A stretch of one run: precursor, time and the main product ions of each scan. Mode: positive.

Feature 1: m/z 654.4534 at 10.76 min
Product m/z,Relative
99.085,5
115.078,5
117.095,6
137.109,5
157.125,6
175.131,6
216.924,5
226.957,10
380.248,5
409.273,10
438.287,9
438.790,5
447.290,4
460.307,5
475.806,6
496.337,6
505.346,6
554.369,7
555.373,4
563.364,5
583.399,5
634.407,4
649.429,4
651.448,83
651.698,100
651.948,72
652.097,7
652.196,42
652.449,22
652.698,4

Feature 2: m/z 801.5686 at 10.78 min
Product m/z,Relative
87.050,44
99.085,43
115.080,41
117.096,92
157.107,35
157.125,36
175.137,61
186.128,39
215.150,36
233.177,39
273.186,30
380.248,68
380.751,30
389.254,52
409.269,59
438.290,78
438.788,42
447.295,81
467.313,90
467.811,56
496.334,100
496.830,45
505.335,54
525.350,53
525.854,34
554.374,63
554.877,52
563.379,34
583.390,47
612.416,34
621.418,62
641.435,41
679.458,48
737.499,79
783.874,33
795.538,74

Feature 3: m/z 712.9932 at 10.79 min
Product m/z,Relative
87.050,18
99.086,18
117.095,48
157.126,28
175.136,37
233.174,16
359.225,15
409.272,18
419.260,18
431.279,19
436.283,16
446.286,20
447.298,16
467.316,27
483.309,15
490.314,26
496.329,40
497.320,15
511.339,18
525.345,19
526.347,18
540.862,16
555.355,17
562.369,21
583.396,19
591.388,16
679.458,15
692.475,15
709.486,33
709.735,43
709.983,100
710.233,76
710.484,90
710.729,62
710.983,44
711.472,30

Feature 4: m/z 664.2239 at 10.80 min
Product m/z,Relative
87.050,36
99.085,28
117.095,42
175.137,64
186.128,33
226.954,52
389.251,30
391.237,32
409.263,33
410.259,37
417.268,32
438.292,40
439.288,38
447.296,37
460.302,39
467.311,56
468.304,44
496.334,58
497.327,65
505.339,37
518.345,37
525.353,52
526.354,33
554.372,41
555.367,54
583.391,64
584.387,59
613.410,31
621.410,30
641.437,32
662.451,100
662.707,79

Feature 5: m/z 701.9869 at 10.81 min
Product m/z,Relative
99.085,20
117.095,21
157.124,10
175.137,11
216.929,16
226.953,24
233.174,11
380.249,18
389.248,11
405.248,13
438.291,12
447.297,14
460.306,12
463.284,10
467.810,10
468.309,11
482.312,10
496.331,17
497.319,10
525.357,16
526.368,10
533.342,12
547.367,10
555.370,10
563.373,12
598.899,12
649.456,10
681.461,10
688.707,11
698.453,55
698.969,78
699.229,72
699.473,100
699.725,82
699.976,39
700.221,25

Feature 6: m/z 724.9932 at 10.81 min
Product m/z,Relative
87.049,20
99.087,15
115.080,9
117.095,23
133.093,14
157.126,10
175.134,15
186.129,13
216.930,8
226.955,10
233.179,16
313.204,7
380.248,11
388.242,8
389.250,7
402.257,12
417.264,7
424.272,7
431.284,10
438.291,12
447.295,7
496.325,10
497.338,9
505.332,9
547.374,7
554.368,11
563.376,8
576.386,8
583.388,9
604.414,8
612.420,12
671.453,7
692.465,7
709.472,7
721.500,11
724.992,100

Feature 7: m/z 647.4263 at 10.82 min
Product m/z,Relative
99.086,10
175.136,10
186.129,11
216.927,10
313.202,7
331.213,11
380.246,12
389.251,20
409.268,16
429.286,9
438.291,8
438.801,10
447.295,18
467.311,14
496.332,14
496.834,10
505.338,14
525.348,12
525.852,16
545.371,7
554.372,19
554.869,10
563.375,11
583.390,9
621.412,7
632.758,7
641.432,6
644.440,26
644.685,44
644.941,25
645.190,18
645.447,15
647.431,100

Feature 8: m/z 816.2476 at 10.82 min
Product m/z,Relative
87.049,44
99.085,53
117.097,59
157.110,51
157.124,66
175.139,87
226.955,36
233.180,55
380.250,43
402.260,66
431.282,83
438.288,80
460.304,61
467.310,46
489.325,100
491.318,35
496.334,77
496.834,42
505.337,42
518.346,49
525.355,83
547.370,59
554.872,38
563.371,50
576.381,36
576.892,39
583.394,46
605.403,37
607.408,45
621.414,40
634.431,46
679.457,38
737.500,67
781.526,57
795.547,40
814.532,59

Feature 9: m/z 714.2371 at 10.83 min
Product m/z,Relative
87.050,8
99.086,13
117.096,20
157.128,12
175.136,17
177.118,9
233.177,8
402.774,7
424.274,9
424.776,7
445.287,8
446.295,10
447.303,7
453.296,8
460.297,10
467.311,9
489.323,11
490.320,7
511.338,8
525.351,11
554.883,7
569.374,7
584.390,8
591.384,9
635.925,9
641.435,7
664.438,7
677.711,7
679.458,10
700.472,8
710.496,7
710.750,11
710.978,13
711.496,7
712.476,10
714.233,100

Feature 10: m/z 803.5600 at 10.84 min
Product m/z,Relative
87.053,6
99.085,6
117.096,13
157.128,6
175.137,9
186.128,8
215.150,5
351.227,7
380.247,12
389.255,12
409.269,16
438.291,19
438.792,15
447.295,13
467.310,27
467.812,10
496.332,22
496.833,14
497.333,7
505.333,9
525.357,14
525.861,7
554.374,14
554.880,8
563.382,8
583.391,14
583.893,10
612.423,7
621.415,9
641.437,7
679.464,9
737.502,11
738.508,6
795.546,15
796.548,8
803.560,100

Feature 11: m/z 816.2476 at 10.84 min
Product m/z,Relative
117.096,93
157.107,69
175.136,100
186.129,58
233.181,49
373.241,41
375.246,45
380.258,40
431.283,79
438.289,62
438.795,49
447.296,38
460.303,44
467.313,90
489.318,51
489.827,48
496.331,81
505.336,62
518.344,59
518.840,43
525.352,44
547.364,52
547.868,42
549.366,49
563.385,48
576.390,46
583.389,39
621.421,52
634.937,39
663.436,41
665.451,38
723.495,44
737.500,73
781.542,40
795.544,49
814.540,47

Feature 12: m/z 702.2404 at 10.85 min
Product m/z,Relative
87.050,21
99.085,18
108.092,14
117.095,23
158.967,10
175.137,12
216.926,12
226.955,32
233.182,12
380.246,13
389.255,16
417.267,11
467.315,10
468.307,10
482.318,10
489.323,15
496.331,11
497.320,10
504.327,14
505.332,11
540.365,12
569.378,14
570.372,23
612.921,11
688.221,15
688.707,14
688.973,11
698.448,12
698.965,62
699.228,100
699.477,91
699.730,57
699.977,44
700.165,10
700.231,18
700.474,23

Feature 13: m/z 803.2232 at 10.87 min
Product m/z,Relative
99.085,5
115.080,6
117.096,8
157.127,4
175.138,7
186.127,7
233.177,5
313.203,4
371.238,5
380.249,7
380.749,5
389.256,7
409.269,12
409.771,4
438.290,12
438.792,9
447.296,9
467.313,15
467.815,9
496.334,14
496.833,8
505.338,6
525.352,11
525.850,8
554.373,8
554.873,5
563.377,6
583.393,6
612.416,4
612.916,5
679.462,7
737.504,9
738.505,4
795.542,9
796.541,4
803.225,100

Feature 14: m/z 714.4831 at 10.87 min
Product m/z,Relative
87.050,7
108.092,9
117.097,18
157.129,13
186.132,9
216.929,10
233.176,11
380.247,8
395.254,7
409.271,9
421.941,9
431.273,8
446.293,8
468.303,7
482.317,7
489.324,8
496.321,8
518.347,9
525.355,10
533.858,7
540.367,8
562.366,6
563.378,8
576.396,8
584.381,7
612.923,6
621.421,6
679.468,7
695.460,10
699.988,7
709.480,7
710.732,7
710.989,7
712.164,6
712.471,8
714.484,100

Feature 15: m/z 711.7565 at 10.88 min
Product m/z,Relative
99.086,17
115.080,17
117.097,40
133.090,20
157.120,17
175.138,40
197.117,23
226.952,17
233.179,26
351.229,19
373.242,19
380.754,19
381.237,19
409.265,24
410.259,17
435.948,17
438.286,30
475.308,19
496.336,21
496.821,17
497.333,19
518.344,20
525.358,28
525.865,22
547.367,19
554.373,45
563.364,25
591.388,20
599.402,19
679.453,19
692.219,23
699.983,19
709.485,72
709.737,67
709.986,57
710.239,100

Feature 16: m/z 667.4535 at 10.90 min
Product m/z,Relative
87.050,5
117.096,10
175.138,11
226.956,5
371.243,5
380.248,10
409.271,7
409.771,6
410.263,6
438.287,9
439.278,8
447.295,7
467.314,9
468.306,6
496.330,7
496.832,6
497.327,9
504.332,5
525.351,5
554.380,9
555.368,8
583.395,8
612.422,5
613.412,6
621.420,5
667.455,100

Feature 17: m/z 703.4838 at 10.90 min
Product m/z,Relative
117.094,9
157.123,14
158.970,8
226.956,19
359.226,9
380.247,9
402.263,12
438.296,10
438.796,7
446.287,10
467.310,8
468.301,8
475.303,7
489.322,9
504.336,8
505.326,8
511.340,8
511.841,14
512.338,8
525.351,16
525.856,9
533.854,8
547.361,7
563.373,8
569.379,8
583.394,8
621.417,8
641.443,8
651.431,8
679.471,11
699.721,8
699.981,15
700.225,8
700.482,9
701.478,14
703.479,100

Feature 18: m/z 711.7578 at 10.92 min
Product m/z,Relative
99.084,42
115.082,26
117.096,54
157.128,35
175.137,54
216.928,34
313.204,23
349.188,26
377.242,32
415.942,27
424.768,23
438.294,34
447.294,32
467.313,34
489.324,38
496.329,36
496.837,28
505.327,30
511.345,23
525.354,30
540.355,31
547.357,24
554.875,33
563.368,28
583.394,25
591.392,26
599.392,25
620.401,24
641.436,28
663.454,25
679.466,24
692.473,29
709.489,100
709.743,71
709.987,83
710.238,71

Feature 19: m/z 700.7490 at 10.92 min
Product m/z,Relative
117.095,12
157.126,10
175.137,12
216.928,12
226.955,29
388.248,10
395.258,12
402.265,13
424.280,13
431.285,10
438.288,13
445.289,11
446.283,11
453.300,12
459.966,10
467.307,11
468.303,11
482.321,12
489.311,12
496.328,10
496.832,13
504.333,16
518.341,10
525.349,18
525.857,11
583.394,12
583.894,13
612.914,11
679.462,16
680.464,10
680.712,12
681.213,13
697.467,11
698.450,50
698.965,100
699.228,61

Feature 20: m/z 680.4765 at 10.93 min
Product m/z,Relative
117.094,8
133.094,4
186.129,5
226.955,11
233.179,5
438.292,8
467.305,10
482.316,4
496.337,9
505.346,4
525.357,5
554.377,5
554.867,4
563.383,4
621.416,4
641.443,7
641.937,4
666.440,4
666.700,10
666.961,6
667.216,7
670.474,4
676.964,10
677.119,4
677.213,12
677.412,37
677.460,69
677.711,100
677.963,80
678.212,47
678.455,23
678.704,7
678.956,4
680.467,27

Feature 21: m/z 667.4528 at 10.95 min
Product m/z,Relative
87.050,9
115.081,5
117.096,9
175.138,8
226.956,7
313.202,5
331.215,5
351.235,5
371.245,5
380.248,5
389.253,7
409.268,9
438.291,7
447.294,8
467.310,8
487.323,5
496.331,9
496.834,7
497.332,6
505.337,5
525.353,6
526.344,7
554.374,5
583.399,7
583.903,5
584.386,5
612.407,5
667.453,100

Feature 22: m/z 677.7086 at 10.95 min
Product m/z,Relative
117.097,8
175.138,11
409.271,11
409.770,7
431.280,11
435.271,7
438.288,12
438.792,8
447.293,8
467.311,14
467.812,11
496.335,17
496.831,9
525.356,10
525.867,11
547.370,8
548.356,8
554.378,13
554.878,7
583.386,10
583.900,11
606.402,7
612.412,8
612.915,9
621.420,8
641.431,11
675.448,13
675.944,8
676.124,12
677.713,100

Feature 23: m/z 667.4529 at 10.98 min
Product m/z,Relative
81.037,7
87.049,14
117.095,8
175.137,8
186.129,7
226.954,12
331.213,7
380.245,7
389.251,6
409.269,9
409.766,6
438.290,8
438.786,6
439.281,8
447.294,12
467.310,12
496.333,11
497.323,6
497.828,7
525.851,7
526.348,10
554.377,10
554.881,8
563.382,7
583.395,7
583.891,7
613.413,9
621.415,7
667.451,100

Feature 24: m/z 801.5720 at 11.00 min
Product m/z,Relative
99.085,41
115.080,29
117.095,97
157.109,38
175.138,72
186.128,51
215.148,43
233.178,54
351.233,29
380.248,75
389.252,61
409.270,86
409.773,34
429.289,29
438.293,79
438.789,50
447.293,57
467.310,100
467.814,58
496.332,89
496.832,38
505.337,65
525.350,83
525.854,56
554.374,70
554.874,45
563.379,55
583.393,65
583.899,45
612.421,41
621.418,53
679.458,77
680.467,29
737.508,58
795.545,68
796.556,39

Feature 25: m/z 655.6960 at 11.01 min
Product m/z,Relative
90.981,3
117.096,5
175.136,5
216.925,5
388.247,3
389.252,5
409.269,7
417.277,3
438.294,6
438.798,5
446.290,7
447.302,4
463.284,4
467.309,4
475.307,5
489.329,4
496.333,6
496.834,3
504.331,6
504.830,3
505.337,5
518.346,4
525.350,5
525.857,4
533.349,6
547.367,3
554.372,5
562.367,5
583.402,3
598.405,3
620.418,3
651.953,6
652.200,13
652.444,9
652.691,4
655.696,100

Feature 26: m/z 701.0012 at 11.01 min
Product m/z,Relative
87.049,15
108.091,15
157.126,17
158.965,16
175.138,26
226.956,34
233.179,20
351.230,18
388.240,14
389.257,14
409.270,15
438.288,33
438.794,15
446.287,24
467.312,36
467.816,14
468.305,18
482.316,14
496.331,25
497.321,17
505.336,14
525.362,17
533.350,14
554.366,25
562.369,17
563.372,16
570.367,14
599.385,16
612.414,14
657.436,17
670.459,20
681.458,14
698.453,72
698.965,100
699.227,57
699.474,89

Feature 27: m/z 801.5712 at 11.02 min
Product m/z,Relative
99.086,23
115.080,26
117.096,72
157.107,34
157.126,34
175.137,39
215.150,22
233.177,33
313.203,24
351.227,29
371.245,23
380.248,52
389.255,48
409.273,59
438.291,81
438.790,23
447.296,66
467.312,100
467.812,41
496.333,88
496.832,36
505.336,36
525.353,61
525.858,45
554.374,59
563.377,38
583.396,38
583.901,34
612.417,29
612.916,25
621.423,56
641.440,26
670.458,23
679.464,47
737.503,55
795.546,67

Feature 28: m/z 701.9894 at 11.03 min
Product m/z,Relative
87.050,25
99.086,23
115.080,35
117.096,27
157.126,29
158.968,34
175.135,52
226.954,71
313.202,23
351.227,22
361.219,25
402.258,22
409.269,24
431.286,24
438.291,38
438.788,24
447.294,39
467.306,32
468.314,22
482.317,35
496.330,25
496.832,22
525.356,29
525.854,23
583.395,35
621.418,22
628.416,24
670.452,26
679.464,24
698.455,71
698.960,100
699.236,58
699.475,92
699.730,66
699.964,31
700.471,25

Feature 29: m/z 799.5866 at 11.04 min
Product m/z,Relative
99.085,25
115.079,36
117.096,54
157.109,24
157.126,34
175.136,55
186.127,28
215.150,26
233.177,40
331.215,25
380.251,38
380.751,35
389.253,43
409.268,79
438.290,76
438.795,46
447.293,57
467.314,100
467.814,32
468.312,24
496.332,90
496.835,46
505.335,44
525.354,69
525.856,42
554.373,62
563.375,42
583.394,45
583.893,32
612.416,27
621.415,32
641.438,29
679.460,45
680.467,25
737.503,46
795.545,56

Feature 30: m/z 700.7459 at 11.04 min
Product m/z,Relative
99.085,22
115.082,17
117.096,34
158.968,21
175.135,19
226.955,44
362.928,15
373.242,18
389.253,19
409.272,15
419.268,15
425.262,21
431.285,19
438.290,26
446.289,17
447.293,19
455.295,15
467.313,30
467.809,16
475.305,14
489.318,16
496.330,23
511.337,15
541.349,22
554.879,21
562.368,15
583.391,18
613.905,16
621.414,14
627.423,16
657.427,14
680.971,14
698.458,87
698.967,100
699.227,90

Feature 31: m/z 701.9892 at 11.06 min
Product m/z,Relative
87.050,29
115.080,39
117.095,47
175.139,58
226.956,87
373.236,20
380.246,23
408.260,21
409.270,39
431.287,24
438.288,29
463.293,20
467.313,44
482.326,20
489.326,22
496.833,22
518.350,25
525.354,23
537.333,20
541.352,32
547.365,26
554.379,29
554.878,20
595.370,24
599.382,21
641.933,20
670.455,22
671.446,26
687.965,20
698.456,98
698.968,100
699.234,74
699.461,99
699.723,43
699.992,40

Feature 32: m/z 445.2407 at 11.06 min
Product m/z,Relative
90.980,10
158.969,8
399.233,25
400.243,9
443.298,29
443.334,24
445.242,100

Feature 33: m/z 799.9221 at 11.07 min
Product m/z,Relative
99.086,32
115.082,26
117.096,39
157.126,27
175.138,50
186.127,34
215.148,34
233.179,29
342.219,28
371.243,26
380.249,61
380.752,32
389.255,52
409.270,81
409.771,28
438.294,86
438.791,48
447.295,76
467.311,100
467.810,44
496.332,96
496.835,49
505.337,47
525.353,84
525.857,34
554.376,60
554.879,53
563.375,33
583.397,60
583.897,31
612.412,36
621.416,32
641.432,32
679.467,52
737.506,58
795.546,65

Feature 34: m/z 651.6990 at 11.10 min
Product m/z,Relative
117.096,10
175.137,9
226.955,12
351.223,10
380.240,9
389.251,11
438.288,20
438.796,8
447.294,9
466.308,9
467.314,12
475.305,9
487.333,9
496.339,20
496.835,14
504.327,11
505.333,11
511.334,8
518.340,8
525.352,21
525.852,10
554.376,15
583.390,15
583.888,8
591.398,8
612.917,10
621.418,8
641.431,8
641.938,10
648.436,11
649.431,10
651.700,100

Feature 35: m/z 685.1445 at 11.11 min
Product m/z,Relative
87.049,82
115.079,24
117.096,100
157.107,22
175.138,45
186.128,35
200.125,22
215.148,33
216.927,38
226.962,24
233.179,47
371.248,30
389.257,35
429.284,24
438.276,24
447.293,25
496.335,39
496.832,25
525.349,47
540.856,23
569.372,26
577.376,27
666.450,25
670.208,22
671.123,27
679.464,28
681.463,71
681.714,83
681.961,65
682.209,31

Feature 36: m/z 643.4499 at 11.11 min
Product m/z,Relative
117.096,12
133.090,19
216.928,12
226.959,12
233.181,9
361.221,11
364.234,9
395.249,15
424.282,13
438.292,19
453.294,16
453.799,14
467.314,16
467.812,12
482.815,9
496.330,15
496.824,9
505.338,9
511.843,9
525.349,16
525.849,15
554.380,12
569.383,18
569.867,8
583.887,9
634.938,9
640.410,100
640.862,11
640.910,62
641.422,23
641.780,12
641.926,19

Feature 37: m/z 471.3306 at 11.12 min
Product m/z,Relative
80.952,5
135.005,5
471.331,100

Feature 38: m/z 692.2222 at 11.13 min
Product m/z,Relative
99.086,7
117.095,10
157.107,5
157.126,6
175.136,6
186.128,6
226.953,11
233.179,6
291.220,5
380.246,9
389.256,5
409.270,10
431.281,7
438.294,11
446.289,5
467.309,8
475.309,6
496.328,7
525.350,10
526.343,6
540.361,6
547.870,5
554.375,7
577.371,6
583.387,8
583.893,7
606.394,8
612.414,6
634.432,5
679.462,9
688.473,9
688.725,9
688.975,10
689.458,8
692.219,100

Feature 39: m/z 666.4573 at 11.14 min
Product m/z,Relative
87.050,15
117.097,10
157.122,7
158.967,12
186.127,9
226.955,22
380.248,9
389.256,11
409.267,7
438.296,8
438.787,6
467.311,18
467.811,10
496.333,15
525.347,8
525.853,12
526.846,8
554.371,9
554.878,14
563.366,6
583.393,10
612.413,6
612.918,9
613.414,6
649.432,6
663.444,11
664.426,7
666.457,100

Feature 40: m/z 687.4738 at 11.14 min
Product m/z,Relative
81.037,11
87.051,22
117.096,22
175.136,20
233.179,10
313.201,10
409.773,10
438.293,12
453.296,9
467.313,15
496.335,9
505.334,9
511.335,9
525.351,14
540.366,9
540.865,10
545.366,9
554.379,9
554.867,10
563.368,9
598.399,11
606.402,9
612.420,10
671.122,9
679.458,13
685.477,13
687.473,100

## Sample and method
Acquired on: impact
Preparation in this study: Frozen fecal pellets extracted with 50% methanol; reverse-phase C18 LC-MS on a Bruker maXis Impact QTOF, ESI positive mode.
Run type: pooled QC
Method: LC-MS C18 positive ESI, maXis Impact
